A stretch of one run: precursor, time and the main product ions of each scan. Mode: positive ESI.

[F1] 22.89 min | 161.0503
60.9868 : 4; 72.0811 : 4; 78.9977 : 14; 91.0544 : 3; 97.0081 : 62; 105.0699 : 4; 115.0549 : 2; 120.0236 : 5; 138.0343 : 100; 161.0502 : 11

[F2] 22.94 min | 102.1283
55.0549 : 3; 58.0660 : 22; 59.0611 : 6; 60.0452 : 100; 61.0290 : 3; 61.0403 : 9; 61.0486 : 6; 72.0815 : 5; 74.0605 : 4; 74.0972 : 20; 102.1283 : 49

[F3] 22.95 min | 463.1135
56.0339 : 5; 91.8577 : 15; 95.0499 : 8; 104.0497 : 14; 109.0552 : 6; 139.8762 : 7; 177.0574 : 8; 187.0500 : 17; 190.0655 : 12; 194.0601 : 12; 203.0740 : 8; 221.0699 : 9; 233.0698 : 8; 243.0387 : 9; 249.0673 : 9; 250.0732 : 8; 271.0356 : 33; 299.0296 : 47; 333.0513 : 10; 362.0542 : 11; 375.0587 : 10; 387.0622 : 9; 390.0495 : 100; 403.0565 : 51; 404.0651 : 9; 405.0727 : 14

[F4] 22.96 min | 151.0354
56.9654 : 3; 57.9356 : 23; 65.0390 : 2; 67.0548 : 3; 74.9380 : 2; 79.0545 : 2; 80.0496 : 2; 81.0702 : 4; 84.9461 : 3; 88.0047 : 42; 91.0544 : 3; 93.0700 : 3; 95.0495 : 3; 97.0101 : 100; 102.9567 : 2; 106.0152 : 27; 111.0203 : 8; 115.9645 : 68; 116.9722 : 51; 133.9748 : 48; 138.9801 : 4; 148.9623 : 4

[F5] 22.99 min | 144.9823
55.0547 : 4; 57.0704 : 4; 60.9581 : 13; 62.9298 : 100; 78.9973 : 4; 88.1125 : 3; 91.0548 : 2; 97.0083 : 26; 99.0038 : 3; 100.1123 : 4; 120.0237 : 3; 121.9665 : 53; 122.0195 : 8; 144.9820 : 3

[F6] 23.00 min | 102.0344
55.0551 : 2; 58.0660 : 18; 59.0613 : 5; 60.0452 : 100; 61.0293 : 3; 61.0404 : 7; 61.0486 : 4; 72.0815 : 3; 74.0607 : 2; 74.0971 : 18

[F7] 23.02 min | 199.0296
53.0026 : 4; 55.0551 : 8; 55.9352 : 6; 60.9869 : 4; 69.0706 : 18; 72.9374 : 5; 74.0967 : 5; 74.9382 : 6; 78.9977 : 13; 97.0081 : 100; 106.9921 : 4; 120.0238 : 7; 125.0028 : 47; 146.9613 : 3; 148.0187 : 6

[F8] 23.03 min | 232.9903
55.0548 : 22; 56.9655 : 6; 68.9975 : 6; 105.9633 : 15; 107.9600 : 11; 109.0109 : 10; 124.0218 : 27; 127.9766 : 5; 132.9674 : 5; 151.0326 : 100

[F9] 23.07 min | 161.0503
60.9870 : 4; 78.9972 : 11; 91.0546 : 4; 97.0082 : 58; 101.9239 : 2; 105.0701 : 2; 120.0240 : 5; 131.9546 : 2; 138.0344 : 100; 148.9685 : 3; 161.0503 : 9

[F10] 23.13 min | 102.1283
55.0548 : 2; 58.0660 : 23; 59.0612 : 6; 60.0452 : 100; 61.0292 : 4; 61.0405 : 8; 61.0485 : 5; 72.0817 : 6; 74.0606 : 4; 74.0971 : 19; 102.1283 : 47

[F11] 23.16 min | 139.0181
51.0236 : 3; 53.0391 : 4; 55.0548 : 4; 56.9656 : 100; 65.0390 : 4; 69.0338 : 7; 91.0550 : 4; 91.8588 : 5; 92.0494 : 4; 93.0455 : 25; 95.0493 : 5; 96.0445 : 4; 121.0400 : 28

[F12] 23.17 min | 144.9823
55.0547 : 3; 57.0704 : 3; 60.9581 : 7; 62.9299 : 100; 78.9974 : 4; 88.1121 : 2; 97.0082 : 16; 100.1122 : 2; 121.9665 : 46; 122.0200 : 5; 144.9822 : 2

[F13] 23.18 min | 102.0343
55.0551 : 3; 58.0660 : 17; 59.0612 : 6; 60.0452 : 100; 61.0293 : 4; 61.0404 : 6; 61.0485 : 5; 72.0814 : 4; 74.0607 : 3; 74.0971 : 17

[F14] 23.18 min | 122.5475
56.9656 : 100; 79.0185 : 15; 79.0544 : 3; 80.0502 : 7; 81.0700 : 3; 88.0238 : 31; 96.0446 : 4; 97.0286 : 3; 107.0731 : 2

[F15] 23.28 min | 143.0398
55.0551 : 5; 56.9656 : 100; 60.9869 : 4; 69.0338 : 3; 70.0659 : 7; 78.9977 : 10; 79.0186 : 8; 88.0238 : 16; 97.0082 : 65; 97.0286 : 3; 98.0606 : 14; 120.0239 : 21

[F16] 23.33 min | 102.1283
58.0660 : 15; 59.0611 : 3; 60.0452 : 100; 61.0291 : 3; 61.0403 : 6; 61.0485 : 5; 72.0815 : 4; 74.0609 : 3; 74.0972 : 15; 102.1283 : 36

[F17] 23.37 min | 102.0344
55.0552 : 3; 58.0660 : 18; 59.0612 : 5; 60.0452 : 100; 61.0293 : 3; 61.0405 : 6; 61.0485 : 5; 72.0816 : 5; 74.0607 : 3; 74.0971 : 16

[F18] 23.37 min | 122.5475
56.9657 : 100; 79.0186 : 22; 79.0544 : 3; 80.0502 : 5; 81.0701 : 3; 88.0238 : 38; 97.0289 : 5; 107.0731 : 3

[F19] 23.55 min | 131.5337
55.9352 : 7; 56.9657 : 11; 57.9357 : 16; 59.9306 : 4; 60.0452 : 8; 72.9379 : 39; 86.0973 : 7; 87.0047 : 63; 88.0048 : 37; 89.0026 : 9; 90.9484 : 21; 96.0099 : 22; 97.0101 : 100; 98.0077 : 25; 99.9483 : 2; 102.9566 : 2; 106.0153 : 22; 107.0129 : 4; 108.9587 : 20; 111.0209 : 7; 113.9641 : 46; 115.9645 : 69; 116.9724 : 43; 117.9599 : 15; 118.9676 : 11

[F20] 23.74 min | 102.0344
58.0660 : 13; 59.0612 : 6; 60.0452 : 100; 61.0292 : 3; 61.0403 : 5; 61.0486 : 5; 72.0817 : 3; 74.0607 : 2; 74.0972 : 13

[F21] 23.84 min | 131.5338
55.9352 : 9; 56.9652 : 11; 57.9357 : 17; 59.9307 : 4; 60.0452 : 8; 67.9353 : 4; 72.9379 : 50; 77.9992 : 2; 86.0971 : 9; 87.0046 : 89; 88.0048 : 31; 88.0234 : 5; 89.0025 : 7; 90.9484 : 19; 96.0099 : 26; 97.0101 : 100; 98.0077 : 21; 99.9483 : 4; 102.9567 : 4; 106.0153 : 16; 107.0127 : 4; 108.9587 : 22; 111.0205 : 5; 113.9641 : 57; 115.9645 : 54; 116.9723 : 36; 117.9597 : 17; 118.9677 : 12

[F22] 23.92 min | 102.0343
58.0660 : 15; 59.0612 : 5; 60.0452 : 100; 61.0293 : 3; 61.0403 : 5; 61.0485 : 5; 72.0815 : 3; 74.0607 : 2; 74.0971 : 13

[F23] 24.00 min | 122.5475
56.9656 : 100; 79.0186 : 16; 79.0549 : 6; 80.0500 : 9; 81.0700 : 4; 88.0238 : 30; 96.0446 : 3; 97.0287 : 4; 107.0731 : 5

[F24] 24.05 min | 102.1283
58.0660 : 15; 59.0612 : 5; 60.0452 : 100; 61.0293 : 2; 61.0403 : 5; 61.0486 : 5; 72.0815 : 3; 74.0608 : 2; 74.0972 : 14; 102.1283 : 31

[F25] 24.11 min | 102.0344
58.0660 : 14; 59.0612 : 5; 60.0452 : 100; 61.0293 : 3; 61.0402 : 4; 61.0486 : 6; 72.0815 : 4; 74.0606 : 2; 74.0971 : 12

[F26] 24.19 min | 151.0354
57.9356 : 21; 67.0547 : 2; 74.9380 : 2; 84.9458 : 4; 88.0048 : 42; 97.0101 : 100; 102.9566 : 5; 106.0153 : 17; 111.0203 : 6; 115.9644 : 63; 116.9723 : 52; 133.9748 : 43; 138.9805 : 2; 148.9620 : 6

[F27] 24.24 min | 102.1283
58.0660 : 12; 59.0612 : 5; 60.0452 : 100; 61.0293 : 3; 61.0403 : 4; 61.0486 : 6; 72.0815 : 3; 74.0607 : 2; 74.0972 : 11; 102.1283 : 28

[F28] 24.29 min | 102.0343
58.0660 : 10; 59.0612 : 6; 60.0452 : 100; 61.0404 : 5; 61.0486 : 5; 72.0815 : 2; 74.0972 : 10

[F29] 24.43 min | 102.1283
58.0660 : 16; 59.0612 : 5; 60.0452 : 100; 61.0292 : 2; 61.0404 : 4; 61.0486 : 5; 72.0816 : 3; 74.0972 : 11; 102.1283 : 23

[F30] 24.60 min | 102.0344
58.0660 : 12; 59.0612 : 7; 60.0452 : 100; 61.0403 : 3; 61.0486 : 5; 72.0816 : 3; 74.0608 : 2; 74.0972 : 10

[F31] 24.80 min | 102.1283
58.0660 : 15; 59.0612 : 7; 60.0452 : 100; 61.0403 : 3; 61.0486 : 5; 72.0815 : 4; 74.0971 : 12; 102.1283 : 23

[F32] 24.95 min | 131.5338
55.9352 : 7; 57.9357 : 13; 59.9306 : 3; 60.0448 : 3; 72.9379 : 31; 74.9380 : 2; 77.9989 : 3; 86.0967 : 3; 87.0047 : 80; 88.0049 : 32; 89.0025 : 7; 90.9483 : 15; 96.0100 : 31; 97.0101 : 100; 98.0078 : 19; 99.0135 : 3; 99.9484 : 3; 102.9568 : 4; 106.0153 : 17; 107.0127 : 3; 108.9588 : 17; 110.0206 : 4; 111.0206 : 7; 113.9641 : 47; 115.9645 : 49; 116.9724 : 39; 117.9598 : 12; 118.9678 : 8

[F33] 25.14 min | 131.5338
55.9348 : 3; 57.9357 : 9; 59.9307 : 3; 60.0453 : 4; 72.9379 : 17; 78.9992 : 3; 84.9461 : 2; 85.0072 : 3; 86.0967 : 4; 87.0047 : 35; 88.0049 : 32; 89.0027 : 4; 90.9483 : 9; 96.0100 : 9; 97.0101 : 100; 98.0077 : 23; 102.9565 : 3; 106.0153 : 22; 107.0126 : 5; 108.9589 : 8; 111.0206 : 12; 113.9641 : 27; 115.9645 : 41; 116.9724 : 23; 117.9600 : 10; 118.9678 : 6

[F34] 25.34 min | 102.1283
58.0660 : 17; 59.0613 : 7; 60.0452 : 100; 61.0404 : 2; 61.0486 : 6; 72.0815 : 4; 74.0972 : 11; 102.1283 : 23

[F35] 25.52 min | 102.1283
58.0660 : 18; 59.0612 : 13; 60.0452 : 100; 61.0404 : 2; 61.0486 : 6; 72.0815 : 4; 74.0607 : 2; 74.0971 : 13; 102.1283 : 34

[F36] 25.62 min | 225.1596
56.9427 : 4; 57.9356 : 28; 58.9434 : 22; 72.9373 : 4; 75.9461 : 16; 79.0544 : 3; 81.0701 : 4; 91.0545 : 5; 93.0699 : 4; 93.9564 : 9; 98.9618 : 6; 102.9570 : 7; 107.0857 : 4; 114.9567 : 9; 115.9645 : 9; 116.9723 : 100; 117.9801 : 19; 132.9670 : 23; 133.9749 : 10; 134.0966 : 4; 139.9881 : 15; 140.9961 : 3; 148.9621 : 16; 150.9775 : 4; 155.9832 : 3; 161.9698 : 5; 166.1232 : 4; 179.9799 : 3

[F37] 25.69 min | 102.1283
58.0660 : 18; 59.0612 : 12; 60.0452 : 100; 61.0404 : 2; 61.0485 : 6; 72.0816 : 3; 74.0972 : 14; 102.1283 : 35

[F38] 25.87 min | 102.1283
58.0660 : 16; 59.0612 : 13; 60.0453 : 100; 61.0486 : 5; 72.0815 : 3; 74.0972 : 11; 102.1283 : 34

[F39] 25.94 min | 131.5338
57.9356 : 8; 60.0447 : 5; 72.9380 : 7; 78.9992 : 4; 87.0046 : 24; 88.0048 : 33; 89.0022 : 6; 90.9478 : 5; 96.0100 : 9; 97.0100 : 100; 98.0077 : 18; 102.9562 : 4; 106.0152 : 18; 107.0128 : 2; 108.9585 : 4; 111.0204 : 5; 113.9641 : 15; 115.9645 : 50; 116.9723 : 24; 117.9597 : 11; 118.9676 : 5

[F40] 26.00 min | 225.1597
57.9356 : 30; 58.9435 : 24; 60.0448 : 3; 72.9379 : 2; 75.9461 : 16; 79.0549 : 2; 91.0547 : 6; 93.0701 : 4; 93.9564 : 8; 98.9617 : 4; 102.9569 : 6; 107.0857 : 3; 114.9568 : 8; 115.9646 : 7; 116.9723 : 100; 117.9802 : 17; 132.9671 : 24; 133.9748 : 10; 134.0968 : 4; 139.9883 : 12; 140.9958 : 3; 148.9619 : 16; 150.9776 : 5; 161.9695 : 6; 166.1223 : 5; 179.9806 : 3; 184.9858 : 4

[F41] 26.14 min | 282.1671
57.0708 : 9; 65.0394 : 45; 66.0428 : 24; 93.0340 : 7; 94.0370 : 4; 111.0443 : 5; 112.0475 : 4; 121.0287 : 24; 121.0400 : 7; 122.0321 : 21; 122.0430 : 5; 123.0339 : 13; 149.0236 : 57; 150.0270 : 84; 151.0285 : 100; 152.0316 : 12

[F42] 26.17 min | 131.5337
55.9349 : 5; 57.9352 : 18; 59.9307 : 3; 60.0453 : 33; 72.9379 : 50; 74.9380 : 5; 86.0971 : 28; 87.0048 : 58; 88.0050 : 35; 90.9479 : 21; 96.0098 : 7; 97.0102 : 100; 98.0075 : 20; 106.0151 : 8; 108.9588 : 28; 113.9644 : 51; 115.9646 : 69; 116.9724 : 44; 117.9595 : 28; 118.9677 : 9

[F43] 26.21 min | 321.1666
53.0027 : 7; 55.0549 : 4; 57.0707 : 100; 72.0452 : 41; 100.0763 : 26; 103.8873 : 3; 181.8942 : 3; 207.0803 : 4; 247.0980 : 3; 276.1619 : 4

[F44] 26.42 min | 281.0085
55.0181 : 2; 55.0548 : 5; 57.0703 : 13; 65.0395 : 30; 66.0427 : 18; 67.0548 : 2; 78.8887 : 2; 79.0545 : 3; 81.0704 : 4; 86.9582 : 2; 93.0338 : 3; 94.0372 : 3; 95.0859 : 4; 103.8893 : 2; 111.0445 : 4; 121.0287 : 31; 121.0397 : 5; 122.0323 : 18; 122.0429 : 3; 134.9726 : 13; 149.0236 : 100; 150.0269 : 99; 151.0287 : 12; 168.0378 : 3; 196.0588 : 2; 199.8378 : 2; 268.7344 : 2

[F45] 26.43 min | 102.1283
58.0660 : 22; 59.0612 : 16; 60.0453 : 100; 61.0486 : 7; 72.0816 : 4; 74.0972 : 14; 102.1283 : 33

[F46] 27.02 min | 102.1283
58.0660 : 37; 59.0612 : 30; 60.0452 : 100; 61.0486 : 5; 72.0815 : 6; 74.0972 : 25; 102.1283 : 55

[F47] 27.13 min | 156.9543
55.0548 : 5; 58.0660 : 100

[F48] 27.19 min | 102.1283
58.0660 : 32; 59.0612 : 28; 60.0453 : 100; 61.0486 : 5; 72.0815 : 6; 74.0972 : 19; 102.1283 : 48

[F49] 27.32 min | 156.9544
50.9836 : 4; 58.0660 : 100; 59.0691 : 4; 60.0451 : 6; 61.9614 : 4; 96.0632 : 5; 104.0984 : 6

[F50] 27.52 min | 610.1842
61.0109 : 6; 73.0472 : 4; 79.0214 : 5; 81.0004 : 3; 83.8941 : 2; 85.8892 : 2; 91.0580 : 100; 109.0680 : 4; 114.0736 : 13; 121.1281 : 3; 167.0561 : 11; 211.2189 : 3; 239.0947 : 4; 266.9990 : 5; 268.9786 : 6; 285.0092 : 12; 299.0620 : 4; 344.9780 : 4; 402.9615 : 4; 409.2463 : 3; 418.9977 : 3; 490.0082 : 4

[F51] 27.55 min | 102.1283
58.0660 : 32; 59.0612 : 24; 60.0452 : 100; 61.0486 : 5; 72.0816 : 6; 74.0972 : 23; 102.1283 : 68

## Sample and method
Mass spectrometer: Thermo-Fisher Q-Orbitrap MS/MS
Preparation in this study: UHPLC-Q-Exactive Orbitrap MS/MS of Chinese medicine extracts.
Data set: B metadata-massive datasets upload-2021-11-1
